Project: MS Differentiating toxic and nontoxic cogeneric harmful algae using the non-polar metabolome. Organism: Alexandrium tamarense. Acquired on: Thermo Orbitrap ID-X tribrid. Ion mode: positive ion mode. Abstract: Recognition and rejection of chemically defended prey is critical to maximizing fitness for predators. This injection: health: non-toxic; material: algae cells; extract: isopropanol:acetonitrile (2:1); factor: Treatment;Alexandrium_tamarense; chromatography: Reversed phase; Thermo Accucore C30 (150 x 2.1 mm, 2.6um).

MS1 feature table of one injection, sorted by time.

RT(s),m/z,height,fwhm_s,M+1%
261,448.451,3.2e5,8,-
262,828.635,1.5e6,6,57
262,478.389,1.6e6,21,-
263,935.553,4.7e5,8,74
263,757.552,1.8e6,5,56
263,1448.003,1.1e6,4,127
263,677.583,5.5e5,4,41
263,803.483,4.6e5,4,66
264,715.566,1.8e6,6,46
264,751.470,1.3e6,4,50
264,713.514,8.6e5,4,49
264,814.635,5.7e5,5,44
264,800.619,5.1e5,4,61
265,894.682,1.7e6,4,62
265,492.405,8.5e5,40,-
265,385.274,5.2e5,6,42
265,458.420,3.1e5,17,-
265,391.284,2.0e6,48,26
265,1002.739,1.1e6,4,78
265,698.539,8.4e5,6,46
265,545.456,8.1e5,2,38
265,1032.750,3.3e5,8,84
266,592.650,1.4e6,4,34
266,1297.955,9.0e5,6,108
266,1016.755,6.9e5,5,80
266,932.661,1.3e6,4,62
266,608.525,1.1e6,6,40
266,545.456,8.6e5,4,36
266,371.316,8.6e5,48,29
266,965.600,7.0e5,5,77
266,960.692,6.3e5,4,63
266,635.572,6.2e5,6,41
266,677.619,5.7e5,4,-
266,1325.003,5.3e5,4,98
266,540.535,4.3e5,8,49
266,601.423,4.2e5,6,32
266,653.436,3.4e5,4,37
267,569.435,1.6e6,4,49
267,691.635,3.2e5,4,-
267,1147.909,1.8e6,4,76
267,563.467,1.1e6,6,35
267,761.677,1.1e6,5,44
267,656.540,4.7e5,4,46
268,733.645,9.1e5,4,42
268,494.566,8.4e5,5,-
268,1174.956,7.8e5,6,89
268,774.573,6.7e5,3,36
268,1180.021,6.7e5,4,72
268,848.625,4.9e5,4,53
268,577.519,4.2e5,5,49
268,920.697,4.1e5,4,82
268,766.559,2.6e6,4,49
268,369.352,1.1e6,7,40
268,1365.055,6.5e5,5,98
268,495.569,5.0e5,4,-
268,607.504,4.6e5,3,21
268,1415.055,3.6e5,3,59
268,706.541,3.5e5,3,-
268,634.552,3.0e5,5,-
268,862.653,3.0e5,4,-
269,771.573,1.7e6,4,40
269,819.513,7.7e5,5,51
269,691.562,7.1e5,3,40
269,1567.116,6.5e5,4,81
269,912.635,3.6e5,3,52
270,338.342,4.8e5,8,23
270,1098.715,4.6e5,4,70
270,611.465,3.7e5,4,-
270,1202.003,3.2e5,4,97
270,846.609,1.3e6,4,43
270,656.525,9.4e5,4,38
270,606.509,7.8e5,3,45
270,851.564,7.0e5,3,56
270,554.493,3.5e5,3,-
270,872.603,3.4e5,4,60
270,896.640,3.4e5,7,56
270,1197.924,3.2e5,3,66
271,1224.971,6.8e5,3,108
271,1204.750,3.2e5,3,-
271,609.449,2.5e6,4,39
271,657.520,6.9e5,4,46
271,1099.674,6.3e5,6,80
271,668.525,4.8e5,4,64
271,596.475,4.6e5,2,-
272,595.472,1.6e6,3,38
272,651.439,1.3e6,6,42
272,682.541,1.1e6,4,47
272,725.518,6.7e5,4,62
272,587.467,3.4e5,4,33
272,569.457,3.3e5,4,-
272,809.589,3.1e5,4,-
272,311.237,3.1e5,5,-
272,285.242,1.9e6,4,25
272,1221.924,1.2e6,4,78
272,751.589,6.2e5,4,-
272,173.448,5.6e5,9,-
272,1463.092,4.8e5,4,-
273,720.562,2.7e6,4,43
273,848.588,6.6e5,3,49
273,703.452,4.0e5,6,-
273,1363.061,3.5e5,3,63
274,750.586,9.7e5,4,-
274,660.577,4.6e5,4,58
274,1464.096,4.2e5,4,51
275,469.509,4.0e5,6,27
275,847.895,3.8e5,4,62
275,756.599,3.4e5,4,42
276,525.572,4.9e5,6,-
276,511.556,1.2e6,6,31
276,610.184,4.7e5,4,-
277,774.609,8.4e5,4,49
277,717.651,1.9e6,4,50
277,780.635,1.4e6,4,53
277,754.619,1.3e6,5,50
277,644.525,3.0e5,4,38
278,1129.685,3.0e6,6,74
278,1134.640,4.2e5,6,57
278,661.480,1.3e6,6,55
278,684.556,6.3e5,4,43
278,756.556,5.0e5,6,58
279,797.589,4.7e5,5,46
280,632.525,1.3e6,5,43
280,413.266,6.8e5,13,-
280,806.614,4.4e5,4,53
280,393.298,3.1e5,13,-
281,732.556,3.0e6,5,50
281,737.512,1.2e6,5,51
281,450.467,2.3e6,5,31
281,760.588,9.3e5,5,53
281,537.572,6.4e5,4,39
281,637.480,5.6e5,5,41
281,551.587,3.5e5,4,53
282,436.342,1.3e6,14,-
282,691.635,1.2e6,4,50
282,1230.034,5.1e5,4,74
283,649.588,1.6e6,4,47
283,1138.956,1.4e6,4,73
283,705.651,6.7e5,4,60
283,1208.052,3.3e5,3,90
283,1047.877,2.4e6,4,73
283,530.478,6.1e5,4,26
284,1028.755,7.3e5,5,62
284,958.677,6.2e5,4,72
284,949.605,4.0e5,4,59
284,986.708,3.6e5,6,82
284,603.421,3.0e5,4,-
284,1076.635,5.7e5,6,64
284,1042.771,4.5e5,4,75
285,542.589,1.4e6,3,-
285,987.904,9.9e5,3,60
286,1027.654,6.0e5,4,60
286,780.575,5.7e5,4,42
286,775.693,4.0e5,6,38
286,475.460,2.4e6,5,28
286,843.755,1.2e6,5,55
286,511.531,7.0e5,4,33
286,590.536,3.9e5,4,30
286,1123.909,3.2e5,4,87
287,497.515,1.6e6,4,29
287,993.053,1.5e6,3,64
287,777.549,1.2e6,4,45
287,1007.069,6.2e5,3,59
287,927.930,5.5e5,3,53
287,880.666,3.0e6,4,55
287,498.536,2.9e6,4,35
287,526.567,1.2e6,5,38
287,1117.984,6.5e5,3,67
287,568.614,5.0e5,4,39
287,617.550,4.6e5,7,45
287,703.470,4.5e5,3,36
287,811.546,3.7e5,5,-
287,589.483,3.6e5,4,-
288,710.572,2.2e6,4,50
288,611.465,2.1e6,4,42
288,1063.935,7.0e5,4,90
288,634.541,5.2e5,4,50
288,1199.940,4.0e5,4,72
288,1275.971,3.7e5,3,94
288,1041.953,3.2e5,3,74
288,830.651,3.2e5,5,-
288,665.514,3.1e5,5,41
288,786.601,1.5e6,4,47
288,837.553,4.2e5,4,76
289,1203.029,9.5e5,3,91
289,566.598,8.2e5,4,35
289,1217.045,4.3e5,2,66
289,616.551,3.9e5,4,-
289,1344.987,6.2e5,4,105
289,1268.956,5.6e5,4,94
289,1137.906,5.3e5,3,73
289,580.614,4.9e5,4,47
290,1273.911,9.5e5,3,93
290,1349.942,8.6e5,4,84
291,479.494,2.6e6,6,38
291,800.604,1.9e6,2,52
291,1778.371,3.8e5,3,57
291,1299.927,3.5e5,5,128
291,1383.953,3.2e5,6,-
291,747.662,2.5e6,6,49
291,1369.937,1.6e6,4,-
